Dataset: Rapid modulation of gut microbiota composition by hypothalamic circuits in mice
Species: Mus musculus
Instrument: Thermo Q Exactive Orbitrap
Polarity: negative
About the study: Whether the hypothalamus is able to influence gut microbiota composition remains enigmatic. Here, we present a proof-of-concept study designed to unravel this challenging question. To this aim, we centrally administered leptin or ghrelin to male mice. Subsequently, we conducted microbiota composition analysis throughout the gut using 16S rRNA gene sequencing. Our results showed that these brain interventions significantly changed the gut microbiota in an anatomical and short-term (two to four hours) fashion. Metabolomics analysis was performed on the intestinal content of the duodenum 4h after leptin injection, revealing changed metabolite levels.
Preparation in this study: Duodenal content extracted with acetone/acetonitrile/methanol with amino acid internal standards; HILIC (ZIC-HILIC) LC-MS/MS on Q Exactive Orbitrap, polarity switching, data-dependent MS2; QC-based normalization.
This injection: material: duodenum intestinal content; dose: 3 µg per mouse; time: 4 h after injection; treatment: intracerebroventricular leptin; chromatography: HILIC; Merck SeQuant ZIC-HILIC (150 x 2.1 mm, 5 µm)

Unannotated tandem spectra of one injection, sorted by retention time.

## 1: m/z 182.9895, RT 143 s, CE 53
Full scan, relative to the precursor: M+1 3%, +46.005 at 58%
Peak|mz|RA (%)
1|68.996|100
2|112.987|26

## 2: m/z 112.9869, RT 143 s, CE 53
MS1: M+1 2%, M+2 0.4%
Peak|mz|RA (%)
1|68.996|100
2|112.987|4

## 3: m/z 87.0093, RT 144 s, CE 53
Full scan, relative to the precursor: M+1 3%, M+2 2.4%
Peak|mz|RA (%)
1|53.283|17
2|53.802|14
3|55.532|18
4|77.119|15
5|87.009|100

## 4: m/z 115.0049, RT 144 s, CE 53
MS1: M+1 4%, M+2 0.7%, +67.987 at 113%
Peak|mz|RA (%)
1|50.792|10
2|58.431|12
3|72.018|41
4|74.025|74
5|91.992|100
6|102.817|14

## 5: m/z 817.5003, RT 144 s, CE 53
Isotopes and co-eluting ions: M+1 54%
Peak|mz|RA (%)
1|59.014|5
2|78.960|100
3|91.992|23
4|100.995|5
5|152.998|8
6|156.983|5
7|264.330|5
8|279.234|34
9|680.329|5
10|817.507|99

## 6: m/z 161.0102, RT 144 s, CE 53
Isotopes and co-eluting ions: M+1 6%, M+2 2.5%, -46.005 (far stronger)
Peak|mz|RA (%)
1|57.035|31
2|71.014|94
3|74.025|55
4|75.028|36
5|91.990|30
6|115.005|100

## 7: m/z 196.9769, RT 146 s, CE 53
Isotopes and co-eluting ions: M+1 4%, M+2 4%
Peak|mz|RA (%)
1|59.014|51
2|60.017|42
3|72.017|20
4|79.958|25
5|80.966|100
6|81.965|29
7|91.990|24
8|96.961|82
9|100.013|62
10|179.970|49

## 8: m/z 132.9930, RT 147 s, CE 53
Peak|mz|RA (%)
1|68.996|100
2|87.009|16
3|91.993|13
4|112.987|12

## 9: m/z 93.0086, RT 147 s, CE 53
Peak|mz|RA (%)
1|64.007|36
2|65.015|66
3|65.999|31
4|93.010|100

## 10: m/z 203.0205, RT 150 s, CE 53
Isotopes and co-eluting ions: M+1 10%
Peak|mz|RA (%)
1|71.014|63
2|87.009|91
3|91.990|100
4|91.994|58
5|105.053|50

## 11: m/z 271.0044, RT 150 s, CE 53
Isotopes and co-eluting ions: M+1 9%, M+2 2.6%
Peak|mz|RA (%)
1|68.045|16
2|68.996|100
3|87.009|51
4|91.990|77
5|171.856|17
6|224.091|14

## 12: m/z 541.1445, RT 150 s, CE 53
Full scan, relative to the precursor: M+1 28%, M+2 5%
Peak|mz|RA (%)
1|59.014|62
2|79.958|100
3|80.966|94
4|96.961|68
5|99.010|40
6|106.982|15
7|178.967|47
8|196.977|90
9|443.876|13
10|537.737|11

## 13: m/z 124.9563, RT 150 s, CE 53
Peak|mz|RA (%)
1|76.972|5
2|79.958|13
3|91.990|17
4|96.961|100
5|109.144|5

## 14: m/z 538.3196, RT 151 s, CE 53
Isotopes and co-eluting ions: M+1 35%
Peak|mz|RA (%)
1|79.958|100
2|80.966|13
3|91.993|18
4|106.982|7
5|112.888|3
6|214.951|4
7|511.140|4
8|538.320|67

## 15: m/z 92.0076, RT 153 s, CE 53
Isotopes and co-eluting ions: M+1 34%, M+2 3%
Peak|mz|RA (%)
1|52.339|98
2|61.677|89
3|64.067|95
4|74.016|100
5|89.831|99

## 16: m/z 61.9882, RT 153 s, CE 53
Peak|mz|RA (%)
1|61.988|100

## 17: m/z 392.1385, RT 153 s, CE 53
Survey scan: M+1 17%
Peak|mz|RA (%)
1|79.958|100
2|80.966|5
3|91.992|6
4|106.982|3
5|124.009|59
6|348.149|8
7|392.139|2

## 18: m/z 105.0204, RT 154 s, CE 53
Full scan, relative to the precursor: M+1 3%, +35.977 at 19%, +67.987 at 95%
Peak|mz|RA (%)
1|53.775|6
2|59.014|8
3|61.442|5
4|63.722|6
5|64.979|7
6|70.214|6
7|87.009|100

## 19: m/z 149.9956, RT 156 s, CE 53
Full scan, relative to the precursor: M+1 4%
Peak|mz|RA (%)
1|51.950|15
2|61.989|20
3|94.885|19
4|106.006|59
5|149.996|100

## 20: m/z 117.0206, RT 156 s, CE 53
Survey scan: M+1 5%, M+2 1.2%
Peak|mz|RA (%)
1|73.030|100
2|99.010|9
3|99.927|4
4|117.021|24

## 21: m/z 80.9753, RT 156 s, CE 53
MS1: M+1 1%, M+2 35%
Peak|mz|RA (%)
1|63.984|100
2|64.826|92
3|78.543|97

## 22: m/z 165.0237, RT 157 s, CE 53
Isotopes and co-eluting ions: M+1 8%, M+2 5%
Peak|mz|RA (%)
1|79.958|16
2|80.966|100
3|91.989|4
4|91.994|4
5|165.024|6

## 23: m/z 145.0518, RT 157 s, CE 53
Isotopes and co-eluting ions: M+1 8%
Peak|mz|RA (%)
1|52.066|11
2|87.010|100
3|91.993|14
4|99.927|26
5|102.057|28
6|115.922|55

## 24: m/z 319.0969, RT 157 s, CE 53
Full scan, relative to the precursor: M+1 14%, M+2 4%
Peak|mz|RA (%)
1|58.030|22
2|59.014|35
3|79.958|35
4|91.992|65
5|92.917|23
6|99.058|26
7|102.058|64
8|128.036|44
9|319.098|100

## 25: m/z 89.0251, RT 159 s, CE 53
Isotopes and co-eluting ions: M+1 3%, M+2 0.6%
Peak|mz|RA (%)
1|71.014|3
2|87.009|2
3|89.025|100

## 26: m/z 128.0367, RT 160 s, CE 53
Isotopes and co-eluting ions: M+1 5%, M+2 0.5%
Peak|mz|RA (%)
1|57.976|3
2|82.031|3
3|91.991|6
4|110.039|2
5|128.037|100

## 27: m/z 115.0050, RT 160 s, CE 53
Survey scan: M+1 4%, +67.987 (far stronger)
Peak|mz|RA (%)
1|53.780|17
2|68.996|27
3|69.561|16
4|71.014|100
5|82.386|16
6|91.992|81
7|97.223|18
8|103.247|19
9|105.303|18
10|109.566|17

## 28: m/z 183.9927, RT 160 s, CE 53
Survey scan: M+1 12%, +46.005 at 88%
Peak|mz|RA (%)
1|57.084|4
2|68.996|100
3|69.999|60
4|113.990|20
5|134.093|6
6|160.009|5

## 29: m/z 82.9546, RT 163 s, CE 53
Peak|mz|RA (%)
1|66.959|13
2|82.955|100

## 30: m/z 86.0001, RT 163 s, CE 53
Peak|mz|RA (%)
1|50.041|5
2|57.932|5
3|61.768|6
4|72.798|6
5|75.466|5
6|75.711|7
7|86.000|100

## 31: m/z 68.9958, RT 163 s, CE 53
Peak|mz|RA (%)
1|67.290|100

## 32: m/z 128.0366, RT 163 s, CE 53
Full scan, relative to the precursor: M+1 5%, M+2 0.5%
Peak|mz|RA (%)
1|52.310|23
2|55.425|19
3|62.764|19
4|84.944|100
5|91.992|91

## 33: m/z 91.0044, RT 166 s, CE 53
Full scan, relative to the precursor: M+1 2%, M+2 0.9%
Peak|mz|RA (%)
1|60.080|82
2|66.663|100
3|69.667|98
4|76.769|91

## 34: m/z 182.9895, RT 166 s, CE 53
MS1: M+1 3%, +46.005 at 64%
Peak|mz|RA (%)
1|68.996|100
2|112.987|28

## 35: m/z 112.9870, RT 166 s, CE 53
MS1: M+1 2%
Peak|mz|RA (%)
1|68.996|100
2|112.987|4

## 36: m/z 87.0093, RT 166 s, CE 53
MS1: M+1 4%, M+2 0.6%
Peak|mz|RA (%)
1|50.317|5
2|54.133|5
3|63.901|5
4|72.072|6
5|85.266|6
6|87.009|100

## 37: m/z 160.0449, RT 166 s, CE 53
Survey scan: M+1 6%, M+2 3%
Peak|mz|RA (%)
1|73.012|23
2|91.988|48
3|91.994|43
4|138.994|20
5|160.045|100

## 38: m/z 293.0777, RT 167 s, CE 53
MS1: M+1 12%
Peak|mz|RA (%)
1|91.991|100
2|127.998|43
3|139.983|51
4|144.047|53
5|147.034|91
6|160.041|71
7|162.057|89
8|225.033|48

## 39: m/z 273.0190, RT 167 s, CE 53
Peak|mz|RA (%)
1|68.996|49
2|89.025|17
3|91.989|14
4|96.961|17
5|133.031|85
6|134.039|100
7|137.026|16
8|149.062|20
9|178.028|67
10|193.052|70

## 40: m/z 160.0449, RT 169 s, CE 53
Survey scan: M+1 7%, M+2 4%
Peak|mz|RA (%)
1|53.329|57
2|91.959|81
3|91.990|100
4|153.663|73

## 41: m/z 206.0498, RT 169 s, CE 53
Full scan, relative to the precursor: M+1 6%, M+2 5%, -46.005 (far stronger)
Peak|mz|RA (%)
1|54.451|6
2|63.424|7
3|73.012|8
4|91.991|12
5|142.383|7
6|160.045|100

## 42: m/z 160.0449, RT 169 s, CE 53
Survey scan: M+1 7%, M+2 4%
Peak|mz|RA (%)
1|91.988|69
2|91.993|100
3|128.946|46
4|135.874|43

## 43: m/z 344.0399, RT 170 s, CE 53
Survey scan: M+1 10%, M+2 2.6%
Peak|mz|RA (%)
1|68.996|100
2|91.990|3
3|112.987|16
4|160.045|13
5|232.186|3

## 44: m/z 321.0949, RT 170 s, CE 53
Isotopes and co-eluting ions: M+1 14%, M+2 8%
Peak|mz|RA (%)
1|71.893|30
2|79.958|69
3|83.964|27
4|89.109|26
5|91.992|55
6|132.949|26
7|142.928|36
8|160.045|100

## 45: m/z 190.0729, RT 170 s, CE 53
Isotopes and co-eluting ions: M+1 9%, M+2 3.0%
Peak|mz|RA (%)
1|54.035|33
2|79.958|98
3|80.966|51
4|91.991|100

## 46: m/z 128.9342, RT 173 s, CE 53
Peak|mz|RA (%)
1|84.944|100
2|91.993|12
3|108.031|11

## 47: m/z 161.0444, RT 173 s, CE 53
Peak|mz|RA (%)
1|73.012|44
2|90.898|40
3|91.903|34
4|91.992|100
5|161.048|65

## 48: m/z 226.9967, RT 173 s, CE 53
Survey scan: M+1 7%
Peak|mz|RA (%)
1|51.884|46
2|58.484|38
3|64.513|39
4|64.973|50
5|77.114|37
6|90.878|39
7|112.989|100

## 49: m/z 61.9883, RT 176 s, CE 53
Peak|mz|RA (%)
1|61.988|100

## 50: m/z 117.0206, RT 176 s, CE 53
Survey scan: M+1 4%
Peak|mz|RA (%)
1|59.014|100
2|63.093|4
3|73.030|8
4|75.009|4

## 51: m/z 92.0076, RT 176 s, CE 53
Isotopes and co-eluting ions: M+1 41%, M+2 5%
Peak|mz|RA (%)
1|50.887|80
2|78.202|91
3|81.155|100

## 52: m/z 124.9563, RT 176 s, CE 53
Peak|mz|RA (%)
1|79.958|14
2|91.989|12
3|91.994|5
4|93.127|4
5|96.961|100
6|104.056|4
7|117.845|4
8|121.871|4
9|124.956|6

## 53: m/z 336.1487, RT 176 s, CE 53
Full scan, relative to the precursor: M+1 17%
Peak|mz|RA (%)
1|58.075|4
2|79.958|100
3|80.966|6
4|93.974|8
5|124.009|35
6|146.037|4
7|188.131|4
8|336.150|11

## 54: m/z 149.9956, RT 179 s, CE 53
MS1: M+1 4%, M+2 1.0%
Peak|mz|RA (%)
1|82.083|19
2|100.881|21
3|106.006|50
4|111.027|19
5|149.996|100

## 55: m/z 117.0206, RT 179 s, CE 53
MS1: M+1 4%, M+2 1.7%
Peak|mz|RA (%)
1|73.030|100
2|90.010|4
3|99.010|8
4|117.021|23

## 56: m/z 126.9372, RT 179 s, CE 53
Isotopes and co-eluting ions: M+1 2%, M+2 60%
Peak|mz|RA (%)
1|50.343|5
2|52.635|5
3|80.832|7
4|82.947|100
5|101.344|8

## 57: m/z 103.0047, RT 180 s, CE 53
Peak|mz|RA (%)
1|50.213|8
2|59.014|100
3|81.238|12
4|91.989|24

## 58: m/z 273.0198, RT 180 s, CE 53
Peak|mz|RA (%)
1|68.996|100
2|87.122|13
3|89.025|36
4|91.991|36
5|112.987|23
6|126.974|12
7|137.821|13
8|268.200|17

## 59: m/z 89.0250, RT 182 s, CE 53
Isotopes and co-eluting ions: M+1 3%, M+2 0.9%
Peak|mz|RA (%)
1|66.889|1
2|71.014|3
3|87.010|2
4|89.025|100

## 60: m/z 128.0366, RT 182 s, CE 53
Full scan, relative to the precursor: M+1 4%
Peak|mz|RA (%)
1|51.555|4
2|58.670|4
3|60.795|4
4|74.762|4
5|86.712|4
6|108.425|4
7|114.731|4
8|128.037|100

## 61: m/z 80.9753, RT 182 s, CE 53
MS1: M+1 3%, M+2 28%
Peak|mz|RA (%)
1|54.165|67
2|55.285|81
3|65.755|93
4|76.087|100

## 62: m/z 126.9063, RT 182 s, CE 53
Peak|mz|RA (%)
1|75.016|2
2|82.947|29
3|91.992|11
4|126.906|100

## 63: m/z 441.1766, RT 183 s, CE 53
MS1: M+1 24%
Peak|mz|RA (%)
1|54.076|31
2|81.112|38
3|88.982|38
4|91.989|100
5|407.780|44
6|441.173|50

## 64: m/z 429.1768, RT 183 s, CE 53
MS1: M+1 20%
Peak|mz|RA (%)
1|59.166|53
2|71.014|51
3|72.739|47
4|91.993|100
5|99.717|45
6|131.356|56
7|173.249|52

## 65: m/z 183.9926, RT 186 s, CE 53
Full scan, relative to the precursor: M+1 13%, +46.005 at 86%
Peak|mz|RA (%)
1|51.909|5
2|55.981|4
3|68.996|100
4|69.999|59
5|91.989|5
6|91.994|8
7|112.987|11
8|113.990|24
9|174.787|7
10|175.049|6

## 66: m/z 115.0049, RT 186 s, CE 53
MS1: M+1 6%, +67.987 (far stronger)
Peak|mz|RA (%)
1|53.427|21
2|60.275|22
3|91.991|100
4|104.077|23
5|105.562|24

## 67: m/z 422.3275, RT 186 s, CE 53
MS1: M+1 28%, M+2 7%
Peak|mz|RA (%)
1|63.992|23
2|79.958|21
3|91.992|100
4|190.858|23
5|212.845|32
6|319.873|24
7|397.710|27

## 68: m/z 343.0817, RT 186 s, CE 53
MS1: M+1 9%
Peak|mz|RA (%)
1|79.958|100
2|91.989|25
3|95.000|11
4|95.916|10
5|110.977|97
6|124.165|14
7|133.982|10

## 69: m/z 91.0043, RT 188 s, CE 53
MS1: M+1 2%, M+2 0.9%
Peak|mz|RA (%)
1|51.521|80
2|56.368|93
3|57.283|88
4|58.696|100
5|66.676|94

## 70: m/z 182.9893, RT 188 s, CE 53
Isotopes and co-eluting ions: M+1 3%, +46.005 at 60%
Peak|mz|RA (%)
1|68.996|100
2|112.987|26

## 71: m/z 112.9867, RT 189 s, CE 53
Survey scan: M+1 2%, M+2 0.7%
Peak|mz|RA (%)
1|68.996|100
2|81.954|6
3|112.988|3

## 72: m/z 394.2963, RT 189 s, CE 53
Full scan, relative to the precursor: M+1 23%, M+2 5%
Peak|mz|RA (%)
1|58.799|93
2|61.313|81
3|62.288|81
4|75.995|88
5|98.521|99
6|105.711|93
7|124.167|89
8|135.078|98
9|143.315|90
10|260.557|100

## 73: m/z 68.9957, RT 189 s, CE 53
Peak|mz|RA (%)
1|53.821|98
2|60.258|89
3|60.261|84
4|63.541|100
5|66.146|89

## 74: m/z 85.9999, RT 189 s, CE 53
Peak|mz|RA (%)
1|51.425|10
2|52.298|9
3|56.312|9
4|59.578|10
5|67.060|9
6|77.813|11
7|86.000|100

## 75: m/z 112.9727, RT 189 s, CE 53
Peak|mz|RA (%)
1|68.996|100
2|81.954|6
3|112.973|5

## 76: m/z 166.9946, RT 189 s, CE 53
Peak|mz|RA (%)
1|56.810|17
2|56.835|20
3|59.083|16
4|68.996|100
5|78.463|19
6|125.384|23

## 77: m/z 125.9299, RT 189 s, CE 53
Peak|mz|RA (%)
1|96.079|41
2|112.545|39
3|125.930|100

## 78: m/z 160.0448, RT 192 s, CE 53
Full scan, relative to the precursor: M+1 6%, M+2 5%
Peak|mz|RA (%)
1|91.988|100
2|91.995|85
3|107.013|45
4|160.045|85

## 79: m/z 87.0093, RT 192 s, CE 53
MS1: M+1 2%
Peak|mz|RA (%)
1|70.864|19
2|71.269|21
3|87.010|100

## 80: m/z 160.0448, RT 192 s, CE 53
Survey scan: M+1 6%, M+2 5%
Peak|mz|RA (%)
1|53.675|35
2|61.858|46
3|71.566|39
4|83.527|47
5|91.989|100
6|91.994|88
7|126.669|47

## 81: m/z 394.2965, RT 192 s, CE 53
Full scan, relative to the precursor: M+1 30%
Peak|mz|RA (%)
1|91.988|100
2|91.994|81
3|110.042|44
4|229.798|49
5|365.397|46

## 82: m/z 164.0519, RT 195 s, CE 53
Peak|mz|RA (%)
1|70.174|89
2|72.396|79
3|86.500|89
4|96.641|100
5|134.844|98
6|153.097|97

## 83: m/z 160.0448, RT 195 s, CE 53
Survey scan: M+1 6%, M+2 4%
Peak|mz|RA (%)
1|56.231|57
2|65.792|65
3|67.530|60
4|86.718|66
5|91.990|100
6|127.893|72

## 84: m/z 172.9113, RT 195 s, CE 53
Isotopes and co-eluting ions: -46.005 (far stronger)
Peak|mz|RA (%)
1|63.057|5
2|72.216|4
3|78.617|5
4|83.310|5
5|91.989|7
6|111.689|5
7|126.906|100

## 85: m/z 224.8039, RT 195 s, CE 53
Peak|mz|RA (%)
1|51.015|3
2|91.993|6
3|109.884|3
4|126.906|100
5|129.939|4
6|203.224|4
7|224.804|32

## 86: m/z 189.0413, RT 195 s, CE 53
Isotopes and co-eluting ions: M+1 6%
Peak|mz|RA (%)
1|53.764|29
2|68.998|34
3|72.341|28
4|80.137|26
5|80.154|27
6|91.991|99
7|119.267|39
8|129.021|100
9|130.624|33
10|141.437|31

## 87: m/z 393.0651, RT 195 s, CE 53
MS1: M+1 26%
Peak|mz|RA (%)
1|71.020|22
2|81.035|100
3|123.047|47
4|131.925|24
5|205.051|34

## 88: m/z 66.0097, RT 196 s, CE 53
Peak|mz|RA (%)
1|64.009|2
2|66.010|100

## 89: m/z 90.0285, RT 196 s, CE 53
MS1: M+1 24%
Peak|mz|RA (%)
1|61.304|29
2|72.219|32
3|85.605|36
4|90.028|100

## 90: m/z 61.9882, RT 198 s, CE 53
Peak|mz|RA (%)
1|61.988|100

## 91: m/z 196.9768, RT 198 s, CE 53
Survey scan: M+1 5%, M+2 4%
Peak|mz|RA (%)
1|59.014|89
2|60.017|43
3|63.013|20
4|75.042|19
5|80.966|76
6|96.961|100
7|179.970|47

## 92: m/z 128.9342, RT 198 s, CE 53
Peak|mz|RA (%)
1|56.157|8
2|68.267|9
3|82.656|9
4|84.944|100
5|85.554|9
6|86.708|9
7|91.989|13
8|106.795|9

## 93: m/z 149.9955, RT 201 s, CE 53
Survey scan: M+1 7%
Peak|mz|RA (%)
1|50.342|17
2|54.319|22
3|106.006|49
4|106.504|21
5|115.038|21
6|149.996|100

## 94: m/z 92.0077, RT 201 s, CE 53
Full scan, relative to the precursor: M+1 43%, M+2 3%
Peak|mz|RA (%)
1|73.977|92
2|79.962|100

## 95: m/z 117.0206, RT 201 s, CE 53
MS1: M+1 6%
Peak|mz|RA (%)
1|73.030|100
2|90.899|5
3|91.993|22
4|117.021|20

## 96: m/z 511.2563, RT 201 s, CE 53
Peak|mz|RA (%)
1|79.958|100
2|80.957|2
3|80.966|11
4|106.982|10
5|124.009|4
6|511.256|51

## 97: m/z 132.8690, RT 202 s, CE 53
Peak|mz|RA (%)
1|68.996|57
2|91.988|7
3|91.993|12
4|132.869|100

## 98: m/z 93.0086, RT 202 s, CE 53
Peak|mz|RA (%)
1|64.007|32
2|65.015|51
3|65.999|26
4|93.010|100

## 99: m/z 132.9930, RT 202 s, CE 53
Peak|mz|RA (%)
1|50.060|8
2|50.069|8
3|68.996|100

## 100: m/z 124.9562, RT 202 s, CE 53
Peak|mz|RA (%)
1|79.958|14
2|91.989|10
3|91.994|7
4|96.961|100
5|124.956|5

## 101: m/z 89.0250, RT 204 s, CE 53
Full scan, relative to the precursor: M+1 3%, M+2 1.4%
Peak|mz|RA (%)
1|71.014|2
2|87.009|2
3|89.025|100

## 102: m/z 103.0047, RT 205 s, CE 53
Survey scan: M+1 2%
Peak|mz|RA (%)
1|59.014|100
2|61.988|3
3|87.881|3
4|103.005|9

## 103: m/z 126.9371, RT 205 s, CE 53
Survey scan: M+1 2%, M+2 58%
Peak|mz|RA (%)
1|56.023|9
2|59.014|11
3|82.946|100
4|91.992|53

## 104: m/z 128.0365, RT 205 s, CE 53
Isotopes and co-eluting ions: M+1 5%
Peak|mz|RA (%)
1|53.289|24
2|57.021|17
3|79.286|24
4|91.989|38
5|116.350|24
6|128.038|100

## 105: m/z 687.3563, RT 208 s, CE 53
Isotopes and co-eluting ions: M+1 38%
Peak|mz|RA (%)
1|79.958|100
2|80.966|13
3|81.954|3
4|91.993|7
5|106.982|10
6|124.009|4
7|358.000|2
8|498.290|65

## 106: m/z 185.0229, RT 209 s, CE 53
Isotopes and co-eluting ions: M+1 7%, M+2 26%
Peak|mz|RA (%)
1|58.055|25
2|68.996|56
3|91.987|44
4|91.994|100
5|121.889|25

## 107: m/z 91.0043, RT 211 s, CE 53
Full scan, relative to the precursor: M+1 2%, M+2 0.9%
Peak|mz|RA (%)
1|54.880|95
2|55.387|80
3|56.056|93
4|57.452|100
5|77.238|91
6|77.296|96
7|78.854|87

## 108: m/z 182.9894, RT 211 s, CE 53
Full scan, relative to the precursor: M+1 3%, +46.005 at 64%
Peak|mz|RA (%)
1|68.996|100
2|112.987|27

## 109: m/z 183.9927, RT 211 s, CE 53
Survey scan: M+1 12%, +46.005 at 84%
Peak|mz|RA (%)
1|51.008|4
2|68.996|100
3|69.999|45
4|112.987|7
5|113.990|17

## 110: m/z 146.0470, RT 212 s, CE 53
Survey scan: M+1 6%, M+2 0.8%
Peak|mz|RA (%)
1|55.034|51
2|85.050|86
3|91.991|100
4|121.846|57

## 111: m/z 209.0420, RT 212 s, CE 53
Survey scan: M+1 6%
Peak|mz|RA (%)
1|57.029|4
2|61.988|100
3|80.965|5
4|91.992|9
5|194.219|5

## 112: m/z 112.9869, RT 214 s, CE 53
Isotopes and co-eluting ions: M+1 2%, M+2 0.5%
Peak|mz|RA (%)
1|68.996|100
2|91.992|2
3|112.987|4

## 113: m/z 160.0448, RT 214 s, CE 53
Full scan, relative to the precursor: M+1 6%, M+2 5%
Peak|mz|RA (%)
1|50.215|77
2|53.989|86
3|75.831|85
4|101.703|100
5|120.415|93

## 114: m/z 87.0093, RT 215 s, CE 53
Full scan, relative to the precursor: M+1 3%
Peak|mz|RA (%)
1|50.728|33
2|57.376|30
3|67.017|33
4|87.009|100

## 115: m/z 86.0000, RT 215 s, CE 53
Peak|mz|RA (%)
1|50.335|5
2|63.876|4
3|72.878|6
4|86.000|100

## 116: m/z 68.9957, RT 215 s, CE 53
Peak|mz|RA (%)
1|52.048|77
2|53.877|83
3|55.890|80
4|57.145|73
5|59.741|100

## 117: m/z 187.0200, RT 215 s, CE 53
Peak|mz|RA (%)
1|55.761|29
2|91.990|100
3|96.748|31
4|116.720|43
5|142.666|35
6|182.616|36

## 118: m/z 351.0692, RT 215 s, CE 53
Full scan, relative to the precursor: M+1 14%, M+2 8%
Peak|mz|RA (%)
1|76.994|50
2|91.991|72
3|126.058|81
4|128.037|100
5|137.958|61
6|349.061|63
